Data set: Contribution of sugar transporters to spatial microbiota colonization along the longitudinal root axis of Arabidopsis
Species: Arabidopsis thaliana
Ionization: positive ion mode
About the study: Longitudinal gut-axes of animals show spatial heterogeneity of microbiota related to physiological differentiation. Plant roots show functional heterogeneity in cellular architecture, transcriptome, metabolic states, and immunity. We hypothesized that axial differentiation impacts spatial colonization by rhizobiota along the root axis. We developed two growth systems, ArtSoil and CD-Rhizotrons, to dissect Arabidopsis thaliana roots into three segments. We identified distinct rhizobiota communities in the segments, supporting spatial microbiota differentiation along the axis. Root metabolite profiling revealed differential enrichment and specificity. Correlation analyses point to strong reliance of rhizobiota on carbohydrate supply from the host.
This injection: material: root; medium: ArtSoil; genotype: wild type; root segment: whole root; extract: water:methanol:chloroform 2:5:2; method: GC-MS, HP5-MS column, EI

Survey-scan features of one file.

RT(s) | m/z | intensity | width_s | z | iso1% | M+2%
1236 | 129.035 | 1.1e4 | 2 | - | - | -
1236 | 117.035 | 2.1e4 | 2 | 1 | 9 | 6
1236 | 425.376 | 9.5e3 | 2 | 1 | 39 | 12
1236 | 440.398 | 4.3e3 | 2 | 1 | 33 | 13
1237 | 217.098 | 1.5e4 | 3 | - | - | -
1238 | 577.119 | 5.0e3 | 2 | 1 | 56 | 46
1238 | 295.099 | 2.9e4 | 2 | 1 | 31 | 21
1238 | 266.999 | 1.8e4 | 2 | - | - | -
1238 | 369.117 | 1.7e4 | 2 | 1 | 36 | 25
1238 | 400.982 | 1.7e4 | 2 | 1 | 34 | 24
1238 | 415.033 | 1.7e4 | 2 | 1 | 43 | 32
1238 | 149.052 | 1.3e4 | 4 | - | - | -
1238 | 324.985 | 1.1e4 | 2 | 1 | 30 | -
1238 | 265.023 | 8.5e3 | 1 | 1 | 28 | -
1238 | 399.002 | 7.3e3 | 2 | 1 | 38 | -
1238 | 279.068 | 6.4e3 | 2 | - | - | -
1238 | 131.033 | 5.3e3 | 1 | - | - | -
1238 | 339.036 | 5.3e3 | 2 | 1 | 38 | -
1238 | 489.053 | 5.0e3 | 2 | 1 | 43 | 32
1238 | 433.080 | 4.8e3 | 2 | 1 | 26 | 10
1238 | 534.968 | 3.9e3 | 2 | 1 | 52 | 48
1238 | 359.062 | 3.4e3 | 2 | - | - | -
1238 | 413.052 | 3.4e3 | 2 | - | - | -
1238 | 145.083 | 3.3e3 | 2 | - | - | -
1238 | 326.967 | 1.3e4 | 2 | - | - | -
1238 | 475.000 | 6.1e3 | 2 | 1 | 38 | -
1238 | 460.952 | 5.8e3 | 2 | - | - | -
1238 | 205.050 | 4.8e3 | 2 | - | - | -
1238 | 327.963 | 4.3e3 | 2 | - | - | -
1238 | 133.046 | 4.1e3 | 3 | - | - | -
1238 | 268.999 | 3.6e3 | 1 | - | - | -
1238 | 225.045 | 3.6e3 | 2 | - | - | -
1238 | 458.971 | 3.5e3 | 2 | 1 | 49 | -
1238 | 299.066 | 3.5e3 | 9 | - | - | -
1238 | 344.013 | 3.1e3 | 2 | 1 | 33 | -
1238 | 265.021 | 7.6e3 | 3 | - | - | -
1238 | 225.041 | 3.3e3 | 3 | 1 | 26 | -
1238 | 248.986 | 3.1e3 | 8 | - | - | -
1239 | 133.013 | 4.2e3 | 8 | - | - | -
1243 | 133.015 | 3.9e3 | 2 | - | - | -
1244 | 217.096 | 1.3e4 | 7 | - | - | -
1244 | 205.097 | 3.4e3 | 4 | - | - | -
1244 | 361.163 | 1.2e4 | 2 | 1 | 33 | 18
1244 | 204.097 | 1.2e4 | 2 | - | - | -
1244 | 133.013 | 3.8e3 | 2 | - | - | -
1246 | 133.017 | 4.1e3 | 2 | - | - | -
1247 | 327.025 | 4.3e3 | 5 | - | - | -
1248 | 133.013 | 4.0e3 | 2 | - | - | -
1250 | 362.166 | 4.2e3 | 2 | - | - | -
1250 | 218.101 | 3.8e3 | 2 | - | - | -
1250 | 217.096 | 1.3e4 | 2 | - | - | -
1251 | 133.017 | 4.3e3 | 4 | - | - | -
1253 | 327.022 | 4.1e3 | 6 | - | - | -
1254 | 361.164 | 1.5e4 | 2 | 1 | 34 | 18
1254 | 312.116 | 7.4e3 | 2 | 1 | 26 | 17
1254 | 169.066 | 4.3e3 | 2 | 1 | 20 | -
1254 | 243.118 | 3.4e3 | 2 | - | - | -
1254 | 271.112 | 3.4e3 | 2 | 1 | 28 | -
1256 | 327.022 | 4.1e3 | 3 | - | - | -
1258 | 169.066 | 5.5e3 | 2 | 1 | 19 | -
1258 | 271.113 | 4.7e3 | 2 | 1 | 28 | -
1258 | 243.119 | 3.9e3 | 2 | - | - | -
1258 | 217.101 | 2.6e4 | 2 | 1 | 23 | 10
1258 | 361.163 | 2.5e4 | 2 | 1 | 32 | 18
1258 | 133.013 | 4.8e3 | 9 | - | - | -
1259 | 205.095 | 4.1e3 | 2 | - | - | -
1260 | 295.099 | 3.5e3 | 2 | - | - | -
1260 | 221.082 | 7.5e3 | 2 | 1 | 22 | 14
1263 | 327.023 | 4.9e3 | 8 | - | - | -
1264 | 133.012 | 4.7e3 | 4 | - | - | -
1264 | 319.153 | 3.7e3 | 2 | 1 | 28 | -
1264 | 169.066 | 8.0e3 | 2 | 1 | 14 | 10
1264 | 271.114 | 7.3e3 | 2 | - | - | -
1264 | 243.119 | 5.6e3 | 2 | 1 | 23 | -
1264 | 332.159 | 4.8e3 | 2 | - | - | -
1266 | 267.003 | 3.2e3 | 12 | - | - | -
1268 | 327.028 | 4.7e3 | 3 | - | - | -
1269 | 133.014 | 4.6e3 | 3 | - | - | -
1271 | 267.003 | 3.4e3 | 9 | - | - | -
1274 | 327.023 | 5.4e3 | 7 | - | - | -
1275 | 363.173 | 3.5e3 | 4 | 1 | 28 | -
1275 | 324.153 | 4.8e3 | 2 | 1 | 33 | -
1277 | 129.070 | 8.6e3 | 2 | - | - | -
1277 | 133.013 | 6.7e3 | 11 | - | - | -
1277 | 129.036 | 6.2e3 | 2 | - | - | -
1278 | 179.068 | 1.1e4 | 2 | 1 | 14 | -
1278 | 218.106 | 8.7e3 | 3 | - | - | -
1278 | 189.074 | 7.8e3 | 2 | - | - | -
1278 | 119.047 | 6.7e3 | 2 | 1 | 10 | -
1278 | 131.035 | 5.9e3 | 42 | 1 | 14 | -
1278 | 103.055 | 5.7e3 | 2 | 1 | 12 | -
1278 | 319.153 | 5.7e3 | 2 | 1 | 32 | 18
1278 | 137.057 | 5.0e3 | 2 | - | - | -
1278 | 173.061 | 3.4e3 | 2 | 1 | 18 | -
1278 | 233.100 | 3.2e3 | 2 | - | - | -
1278 | 159.048 | 3.1e3 | 2 | 1 | 16 | -
1278 | 361.163 | 8.2e3 | 7 | - | - | -
1278 | 191.089 | 8.0e3 | 2 | - | - | -
1278 | 331.152 | 6.6e3 | 2 | - | - | -
1278 | 169.067 | 5.3e3 | 2 | 1 | 18 | 13
1278 | 133.043 | 4.6e3 | 2 | - | - | -
1278 | 219.102 | 3.9e3 | 3 | - | - | -
1278 | 190.999 | 5.6e3 | 42 | - | - | -
1278 | 117.035 | 4.2e3 | 4 | - | - | -
1278 | 305.137 | 3.8e3 | 2 | - | - | -
1279 | 267.006 | 3.4e3 | 8 | - | - | -
1279 | 254.016 | 3.2e3 | 7 | - | - | -
1281 | 327.024 | 7.4e3 | 3 | - | - | -
1281 | 205.049 | 3.1e3 | 2 | - | - | -
1281 | 267.000 | 1.4e4 | 3 | 1 | 27 | -
1281 | 326.966 | 1.1e4 | 3 | - | - | -
1281 | 577.120 | 5.2e3 | 2 | 1 | 59 | 43
1281 | 399.003 | 4.7e3 | 3 | 1 | 42 | -
1281 | 133.044 | 3.8e3 | 6 | - | - | -
1281 | 475.001 | 3.7e3 | 2 | - | - | -
1281 | 248.985 | 3.7e3 | 51 | - | - | -
1282 | 295.099 | 2.0e4 | 2 | 1 | 30 | 20
1282 | 415.033 | 1.3e4 | 3 | 1 | 39 | 30
1282 | 400.983 | 1.2e4 | 2 | 1 | 36 | -
1282 | 369.117 | 1.1e4 | 2 | 1 | 38 | 25
1282 | 324.986 | 7.8e3 | 3 | 1 | 33 | -
1282 | 265.021 | 6.9e3 | 5 | 1 | 30 | -
1282 | 339.036 | 4.2e3 | 2 | 1 | 34 | -
1282 | 460.950 | 3.8e3 | 2 | 1 | 39 | 32
1282 | 489.053 | 3.6e3 | 2 | 1 | 45 | 35
1282 | 279.069 | 4.3e3 | 2 | - | - | -
1282 | 218.101 | 3.7e3 | 2 | - | - | -
1283 | 133.017 | 5.2e3 | 6 | - | - | -
1284 | 343.026 | 3.3e3 | 3 | - | - | -
1285 | 327.017 | 6.2e3 | 2 | - | - | -
1288 | 327.020 | 5.6e3 | 2 | 1 | 35 | -
1288 | 267.005 | 3.8e3 | 1 | - | - | -
1290 | 331.151 | 6.5e3 | 3 | - | - | -
1290 | 297.117 | 4.4e3 | 2 | 1 | 28 | -
1290 | 239.088 | 2.6e4 | 1 | 1 | 18 | 7
1290 | 357.131 | 2.0e4 | 1 | 1 | 24 | -
1290 | 137.058 | 1.3e4 | 2 | 1 | 18 | -
1290 | 91.053 | 9.9e3 | 2 | 1 | 12 | -
1290 | 105.033 | 8.6e3 | 2 | - | - | -
1290 | 173.061 | 3.4e3 | 2 | - | - | -
1290 | 93.068 | 3.4e3 | 2 | - | - | -
1290 | 189.074 | 1.8e4 | 2 | - | - | -
1290 | 361.163 | 1.3e4 | 2 | 1 | 36 | 23
1290 | 117.035 | 9.1e3 | 2 | 1 | 13 | 28
1290 | 139.073 | 8.2e3 | 2 | 1 | 14 | 11
1290 | 133.044 | 7.4e3 | 3 | - | - | -
1290 | 159.048 | 6.8e3 | 2 | - | - | -
1290 | 89.040 | 5.2e3 | 2 | - | - | -
1290 | 157.065 | 4.8e3 | 3 | - | - | -
1290 | 190.076 | 4.4e3 | 2 | - | - | -
1290 | 332.156 | 3.6e3 | 3 | - | - | -
1291 | 218.107 | 2.3e4 | 2 | - | - | -
1291 | 129.035 | 1.3e4 | 2 | - | - | -
1291 | 103.055 | 1.1e4 | 2 | 1 | 11 | -
1291 | 133.012 | 1.0e4 | 6 | - | - | -
1291 | 169.066 | 1.0e4 | 2 | - | - | -
1291 | 219.103 | 9.0e3 | 2 | - | - | -
1291 | 131.035 | 6.7e3 | 17 | - | - | -
1291 | 143.052 | 6.4e3 | 2 | - | - | -
1291 | 257.113 | 6.3e3 | 2 | 1 | 22 | 57
1291 | 203.088 | 4.3e3 | 2 | - | - | -
1291 | 116.028 | 3.6e3 | 2 | - | - | -
1291 | 129.070 | 2.3e4 | 2 | - | - | -
1291 | 319.151 | 1.2e4 | 2 | - | - | -
1291 | 243.115 | 7.3e3 | 2 | 1 | 28 | -
1291 | 271.113 | 5.9e3 | 2 | 1 | 30 | -
1291 | 233.099 | 5.8e3 | 2 | - | - | -
1291 | 306.140 | 5.7e3 | 2 | - | - | -
1291 | 320.152 | 4.6e3 | 2 | - | - | -
1291 | 265.107 | 4.0e3 | 1 | - | - | -
1291 | 220.100 | 3.5e3 | 1 | - | - | -
1291 | 81.032 | 3.3e3 | 2 | - | - | -
1291 | 433.202 | 2.5e4 | 2 | 1 | 39 | 25
1291 | 305.138 | 1.6e4 | 2 | - | - | -
1291 | 593.256 | 1.4e4 | 2 | 1 | 51 | 32
1291 | 289.124 | 1.4e4 | 2 | 1 | 24 | 31
1291 | 318.145 | 1.3e4 | 2 | - | - | -
1291 | 230.111 | 8.5e3 | 2 | - | - | -
1291 | 569.256 | 8.2e3 | 2 | 1 | 52 | 27
1291 | 343.152 | 7.1e3 | 2 | - | - | -
1291 | 683.305 | 6.3e3 | 2 | 1 | 66 | 43
1291 | 523.251 | 4.6e3 | 2 | - | - | -
1291 | 265.104 | 4.2e3 | 2 | 1 | 26 | -
1291 | 171.080 | 3.9e3 | 2 | 1 | 15 | -
1291 | 130.068 | 3.6e3 | 3 | - | - | -
1291 | 199.076 | 3.5e3 | 2 | 1 | 19 | -
1291 | 451.211 | 3.3e3 | 2 | 1 | 48 | 27
1291 | 344.155 | 3.2e3 | 1 | - | - | -
1291 | 273.100 | 3.2e3 | 2 | - | - | -
1291 | 293.136 | 5.3e3 | 2 | 1 | 31 | -
1293 | 327.028 | 6.6e3 | 4 | - | - | -
1295 | 327.022 | 6.2e3 | 7 | - | - | -
1295 | 267.004 | 4.2e3 | 10 | - | - | -
1298 | 326.964 | 3.4e3 | 2 | - | - | -
1299 | 331.059 | 4.1e3 | 53 | - | - | -
1299 | 192.994 | 3.2e3 | 10 | - | - | -
1301 | 218.099 | 3.3e3 | 2 | - | - | -
1301 | 205.098 | 3.3e3 | 4 | - | - | -
1301 | 327.028 | 6.4e3 | 1 | - | - | -
1302 | 217.091 | 1.2e4 | 7 | - | - | -
1304 | 221.082 | 9.5e3 | 5 | - | - | -
1304 | 295.099 | 4.1e3 | 2 | 1 | 34 | -
1304 | 369.117 | 3.4e3 | 2 | - | - | -
1305 | 267.004 | 4.8e3 | 10 | - | - | -
1305 | 265.017 | 4.2e3 | 25 | - | - | -
1308 | 265.018 | 3.7e3 | 2 | - | - | -
1310 | 192.989 | 3.5e3 | 3 | - | - | -
1310 | 206.092 | 4.0e3 | 2 | - | - | -
1311 | 129.069 | 2.4e4 | 2 | - | - | -
1311 | 129.035 | 1.6e4 | 2 | - | - | -
1311 | 103.055 | 1.5e4 | 2 | 1 | 12 | 13
1311 | 149.052 | 1.5e4 | 5 | - | - | -
1311 | 331.152 | 1.3e4 | 2 | 1 | 36 | 30
1311 | 319.153 | 1.2e4 | 2 | 1 | 31 | 15
1311 | 117.035 | 1.1e4 | 2 | 1 | 11 | -
1311 | 293.133 | 1.1e4 | 2 | - | - | -
1311 | 133.013 | 1.1e4 | 8 | - | - | -
1311 | 131.042 | 1.0e4 | 2 | - | - | -
1311 | 245.108 | 7.5e3 | 1 | - | - | -
1311 | 133.048 | 7.2e3 | 1 | - | - | -
1311 | 229.105 | 6.8e3 | 2 | - | - | -
1311 | 236.118 | 6.5e3 | 2 | - | - | -
1311 | 203.087 | 5.3e3 | 2 | - | - | -
1311 | 231.089 | 5.3e3 | 2 | - | - | -
1311 | 327.152 | 4.6e3 | 2 | - | - | -
1311 | 89.040 | 4.3e3 | 2 | - | - | -
1311 | 81.032 | 3.9e3 | 2 | - | - | -
1311 | 162.066 | 3.8e3 | 2 | - | - | -
1311 | 257.098 | 3.8e3 | 2 | 1 | 26 | -
1311 | 295.112 | 3.7e3 | 2 | - | - | -
1311 | 241.104 | 3.7e3 | 1 | - | - | -
1311 | 119.044 | 3.6e3 | 2 | - | - | -
1311 | 252.114 | 3.4e3 | 2 | - | - | -
1311 | 345.132 | 3.2e3 | 2 | - | - | -
1311 | 227.121 | 3.1e3 | 1 | - | - | -
1311 | 309.130 | 1.7e4 | 2 | 1 | 28 | 12
1311 | 232.092 | 1.0e4 | 2 | - | - | -
1311 | 234.103 | 9.6e3 | 2 | - | - | -
1311 | 327.022 | 8.4e3 | 24 | - | - | -
1311 | 235.111 | 7.3e3 | 2 | - | - | -
1311 | 294.114 | 7.2e3 | 2 | - | - | -
1311 | 143.053 | 4.8e3 | 3 | - | - | -
1311 | 233.095 | 4.0e3 | 2 | - | - | -
1311 | 115.053 | 3.2e3 | 2 | - | - | -
1311 | 161.059 | 3.1e3 | 2 | - | - | -
1311 | 227.176 | 6.0e3 | 1 | - | - | -
1311 | 407.274 | 4.2e3 | 2 | - | - | -
1313 | 147.171 | 4.0e3 | 4 | - | - | -
1313 | 433.203 | 1.9e4 | 2 | 1 | 41 | 27
1313 | 189.074 | 9.8e3 | 2 | - | - | -
1313 | 221.082 | 9.0e3 | 3 | - | - | -
1313 | 318.145 | 8.1e3 | 2 | - | - | -
1313 | 265.107 | 7.9e3 | 1 | 1 | 26 | -
1313 | 306.141 | 5.5e3 | 2 | - | - | -
1313 | 231.108 | 4.3e3 | 2 | - | - | -
1313 | 539.247 | 4.2e3 | 2 | - | - | -
1313 | 190.077 | 3.3e3 | 2 | - | - | -
1313 | 230.112 | 1.5e4 | 2 | - | - | -
1313 | 305.138 | 1.3e4 | 2 | - | - | -
1313 | 523.252 | 7.2e3 | 2 | 1 | 43 | 27
1313 | 143.051 | 4.4e3 | 2 | - | - | -
1313 | 291.123 | 3.9e3 | 2 | 1 | 31 | -
1313 | 593.257 | 3.3e3 | 2 | 1 | 54 | 40
1313 | 133.043 | 6.0e3 | 4 | - | - | -
1314 | 343.029 | 3.2e3 | 8 | - | - | -
1315 | 192.994 | 3.4e3 | 4 | - | - | -
1319 | 267.005 | 5.0e3 | 8 | - | - | -
1322 | 354.164 | 1.9e4 | 2 | - | - | -
1322 | 217.090 | 1.8e4 | 1 | - | - | -
1322 | 450.206 | 6.5e3 | 4 | 1 | 41 | 24
1322 | 225.041 | 4.0e3 | 60 | - | - | -
1323 | 295.100 | 1.5e4 | 2 | 1 | 28 | -
1323 | 400.985 | 8.7e3 | 2 | 1 | 37 | -
1323 | 343.019 | 7.4e3 | 1 | - | - | -
1323 | 281.195 | 3.6e3 | 4 | - | - | -
1323 | 207.157 | 3.4e3 | 38 | - | - | -
1323 | 503.103 | 2.2e4 | 2 | 1 | 52 | 38
1323 | 267.002 | 1.1e4 | 4 | 1 | 26 | -
1323 | 415.033 | 9.8e3 | 3 | 1 | 41 | 27
1323 | 326.967 | 9.4e3 | 2 | - | - | -
1323 | 327.026 | 9.2e3 | 2 | 1 | 36 | -
1323 | 369.117 | 8.5e3 | 2 | 1 | 37 | 28
1323 | 147.172 | 3.8e3 | 3 | - | - | -
1323 | 342.016 | 1.0e4 | 8 | - | - | -
1323 | 265.018 | 6.8e3 | 15 | - | - | -
1323 | 399.004 | 3.6e3 | 3 | - | - | -
1323 | 299.067 | 3.3e3 | 29 | - | - | -
1324 | 192.994 | 3.9e3 | 10 | - | - | -
1324 | 271.115 | 3.0e4 | 2 | 1 | 23 | 11
1324 | 243.120 | 2.6e4 | 2 | 1 | 24 | -
1324 | 204.097 | 1.5e4 | 3 | - | - | -
1324 | 129.035 | 1.2e4 | 2 | - | - | -
1324 | 133.014 | 1.1e4 | 11 | - | - | -
1324 | 189.069 | 8.4e3 | 2 | 1 | 19 | -
1324 | 205.101 | 7.7e3 | 2 | - | - | -
1324 | 157.067 | 6.8e3 | 2 | - | - | -
1324 | 229.106 | 6.1e3 | 2 | - | - | -
1324 | 155.082 | 4.8e3 | 2 | - | - | -
1324 | 245.109 | 4.4e3 | 2 | - | - | -
1324 | 143.052 | 4.3e3 | 3 | - | - | -
1324 | 203.089 | 3.3e3 | 2 | - | - | -
1324 | 230.111 | 3.1e3 | 2 | - | - | -
1325 | 191.089 | 1.7e4 | 2 | 1 | 20 | 11
1325 | 129.070 | 1.6e4 | 2 | - | - | -
1325 | 319.154 | 1.4e4 | 2 | 1 | 30 | 14
1325 | 331.153 | 1.2e4 | 2 | 1 | 37 | 24
1325 | 117.035 | 1.0e4 | 2 | 1 | 12 | 17
1325 | 103.055 | 9.6e3 | 2 | 1 | 13 | -
1325 | 305.138 | 4.3e3 | 3 | - | - | -
1325 | 69.029 | 3.2e3 | 3 | - | - | -
1325 | 131.036 | 5.9e3 | 9 | - | - | -
1325 | 118.997 | 3.2e3 | 41 | - | - | -
1330 | 218.098 | 3.3e3 | 2 | - | - | -
1332 | 467.459 | 6.2e3 | 2 | 1 | 41 | 14
1332 | 218.109 | 9.1e3 | 2 | - | - | -
1332 | 133.016 | 6.9e3 | 4 | - | - | -
1332 | 129.070 | 9.1e3 | 2 | - | - | -
1332 | 203.089 | 3.5e3 | 2 | - | - | -
1333 | 131.039 | 4.6e3 | 2 | 1 | 17 | -
1335 | 192.995 | 3.9e3 | 6 | - | - | -
1338 | 217.086 | 1.2e4 | 17 | - | - | -
1338 | 378.193 | 5.0e3 | 2 | - | - | -
1338 | 450.225 | 4.3e3 | 2 | 1 | 43 | -
1339 | 219.085 | 3.2e3 | 6 | - | - | -
1341 | 343.026 | 3.6e3 | 1 | - | - | -
1342 | 192.993 | 4.4e3 | 17 | - | - | -
1342 | 176.985 | 3.2e3 | 27 | - | - | -
1343 | 328.025 | 3.1e3 | 5 | - | - | -
1345 | 328.028 | 3.1e3 | 1 | - | - | -
1346 | 343.030 | 3.6e3 | 6 | - | - | -
1349 | 328.028 | 3.1e3 | 3 | - | - | -
1349 | 255.015 | 3.4e3 | 26 | - | - | -
1349 | 343.031 | 3.4e3 | 2 | - | - | -
1351 | 361.163 | 7.2e3 | 2 | 1 | 35 | 18
1351 | 129.064 | 6.5e3 | 3 | - | - | -
1351 | 228.104 | 4.5e3 | 2 | - | - | -
1351 | 202.102 | 3.2e3 | 2 | - | - | -
1352 | 343.033 | 3.4e3 | 3 | - | - | -
1353 | 133.057 | 5.3e3 | 2 | - | - | -
1353 | 119.084 | 4.7e3 | 2 | - | - | -
1354 | 343.027 | 3.5e3 | 2 | - | - | -
1354 | 267.002 | 5.8e3 | 2 | - | - | -
1357 | 264.079 | 1.4e4 | 2 | - | - | -
1357 | 271.114 | 8.4e3 | 2 | 1 | 24 | 12
1357 | 265.079 | 4.6e3 | 2 | - | - | -
1358 | 169.066 | 1.1e4 | 2 | 1 | 17 | 11
1358 | 243.120 | 9.0e3 | 2 | 1 | 25 | -
1358 | 331.064 | 5.2e3 | 1 | 1 | 34 | -
1358 | 103.055 | 4.4e3 | 4 | - | - | -
1358 | 331.148 | 3.6e3 | 3 | - | - | -
1358 | 217.091 | 2.8e4 | 3 | - | - | -
1358 | 204.097 | 7.6e3 | 5 | - | - | -
1358 | 191.088 | 7.4e3 | 3 | - | - | -
1358 | 218.098 | 6.5e3 | 4 | - | - | -
1358 | 131.035 | 5.3e3 | 58 | - | - | -
1358 | 73.123 | 4.3e3 | 4 | 1 | 11 | -
1358 | 189.073 | 3.3e3 | 4 | - | - | -
1358 | 130.064 | 9.4e3 | 2 | - | - | -
1358 | 117.036 | 4.1e3 | 4 | - | - | -
1358 | 319.153 | 3.8e3 | 3 | 1 | 35 | -
1358 | 450.206 | 3.3e3 | 4 | 1 | 47 | -
1358 | 155.060 | 8.6e3 | 2 | - | - | -
1358 | 156.066 | 5.7e3 | 2 | - | - | -
1358 | 157.066 | 3.1e3 | 4 | - | - | -
1359 | 327.022 | 9.2e3 | 30 | - | - | -
1359 | 329.029 | 3.1e3 | 10 | - | - | -
1360 | 328.026 | 3.2e3 | 6 | - | - | -
1361 | 129.067 | 3.7e3 | 5 | - | - | -
1362 | 192.995 | 3.7e3 | 3 | - | - | -
1364 | 192.993 | 4.4e3 | 4 | - | - | -
1365 | 299.067 | 3.7e3 | 37 | 1 | 30 | -
1365 | 225.040 | 3.6e3 | 71 | - | - | -
1365 | 328.030 | 3.3e3 | 2 | - | - | -
1365 | 221.082 | 3.0e4 | 3 | 1 | 23 | 14
1365 | 503.101 | 1.4e4 | 2 | 1 | 50 | 37
1365 | 295.099 | 8.4e3 | 2 | 1 | 30 | 24
1365 | 265.017 | 6.7e3 | 130 | - | - | -
1365 | 326.966 | 6.6e3 | 3 | - | - | -
1365 | 343.023 | 6.0e3 | 2 | - | - | -
1365 | 400.985 | 5.2e3 | 3 | 1 | 38 | -
1365 | 369.117 | 5.1e3 | 3 | 1 | 38 | 30
1365 | 267.004 | 9.3e3 | 28 | - | - | -
1365 | 248.986 | 4.9e3 | 138 | - | - | -
1365 | 327.028 | 9.5e3 | 3 | - | - | -
1365 | 207.157 | 3.3e3 | 92 | - | - | -
1367 | 129.068 | 5.0e3 | 5 | - | - | -
1367 | 69.069 | 4.7e3 | 2 | - | - | -
1368 | 343.034 | 3.7e3 | 2 | - | - | -
1368 | 343.029 | 4.1e3 | 7 | - | - | -
1368 | 267.005 | 5.8e3 | 3 | - | - | -
1369 | 328.030 | 3.2e3 | 1 | - | - | -
1369 | 156.005 | 3.4e3 | 200 | - | - | -
1370 | 267.004 | 5.9e3 | 33 | - | - | -
1370 | 327.021 | 9.5e3 | 8 | 1 | 32 | -
1372 | 192.990 | 4.3e3 | 2 | - | - | -
1373 | 329.028 | 3.1e3 | 20 | - | - | -
1374 | 255.015 | 3.8e3 | 28 | - | - | -
1374 | 192.994 | 4.0e3 | 2 | - | - | -
1374 | 328.024 | 3.4e3 | 4 | - | - | -
1376 | 297.129 | 1.7e4 | 2 | 1 | 25 | 13
